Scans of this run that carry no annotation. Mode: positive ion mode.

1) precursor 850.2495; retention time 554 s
m/z | 355.0695 | 371.1014 | 356.0708 | 299.0621 | 429.0887 | 359.0277 | 357.0673 | 223.0633 | 281.0513 | 285.0087 | 341.0172 | 430.0858 | 360.0289 | 372.1006
RA | 999 | 428 | 341 | 315 | 311 | 278 | 230 | 213 | 185 | 171 | 168 | 150 | 136 | 118

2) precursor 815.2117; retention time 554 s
m/z | 355.0694 | 299.0614 | 281.0518 | 356.0710 | 239.0950 | 221.0833 | 285.0100 | 359.0282 | 149.0439 | 415.0345 | 357.0687 | 266.9994 | 341.0179 | 300.0623
RA | 999 | 402 | 352 | 331 | 292 | 257 | 230 | 223 | 221 | 200 | 154 | 132 | 119 | 109

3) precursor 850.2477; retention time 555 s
m/z | 355.0697 | 371.1011 | 356.0703 | 299.0606 | 223.0639 | 429.0876 | 359.0278 | 281.0524 | 357.0686 | 341.0184 | 285.0089 | 297.0801 | 372.0997 | 149.0439
RA | 999 | 377 | 311 | 280 | 224 | 222 | 213 | 180 | 175 | 161 | 122 | 110 | 101 | 81

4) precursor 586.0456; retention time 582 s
m/z | 558.0125 | 586.0424 | 455.9873 | 475.9897 | 559.0142 | 524.5059 | 393.9688 | 413.9849 | 272.2550 | 351.9664 | 298.3074 | 183.0637 | 371.9675 | 280.3040
RA | 999 | 425 | 218 | 163 | 141 | 115 | 76 | 58 | 53 | 47 | 46 | 46 | 44 | 41

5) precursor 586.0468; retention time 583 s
m/z | 558.0154 | 586.0450 | 475.9958 | 559.0302 | 413.9800 | 393.9676 | 280.2625 | 455.9846 | 560.0139 | 309.9515 | 495.9909 | 332.9657
RA | 999 | 390 | 144 | 89 | 60 | 59 | 50 | 50 | 41 | 36 | 34 | 32

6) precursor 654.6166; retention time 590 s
m/z | 654.6173 | 268.2670 | 123.0406 | 181.0837 | 651.4367 | 110.1055 | 311.2910 | 651.6182
RA | 999 | 177 | 81 | 74 | 64 | 59 | 55 | 55

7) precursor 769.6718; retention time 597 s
m/z | 769.6743 | 179.0018 | 194.9957 | 228.9993 | 210.9926 | 164.9825 | 180.9806 | 167.0717 | 213.0037 | 263.0914 | 197.0100 | 435.2733 | 198.9910 | 133.0995
RA | 999 | 298 | 238 | 146 | 127 | 120 | 99 | 89 | 85 | 80 | 78 | 74 | 70 | 69

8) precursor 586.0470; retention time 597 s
m/z | 558.0158 | 586.0462 | 348.2583 | 334.2398 | 393.9721 | 475.9962 | 331.9501 | 352.2518 | 209.0728 | 123.0427 | 413.9773 | 559.0173
RA | 999 | 407 | 181 | 140 | 116 | 108 | 91 | 78 | 69 | 61 | 61 | 61

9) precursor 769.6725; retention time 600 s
m/z | 769.6730 | 179.0017 | 194.9957 | 488.2811 | 213.0054 | 148.0032 | 197.0099 | 210.9892 | 229.0022 | 435.2802 | 164.9852 | 180.9886 | 249.0819 | 267.0903
RA | 999 | 393 | 262 | 245 | 137 | 136 | 120 | 120 | 107 | 106 | 99 | 88 | 59 | 55
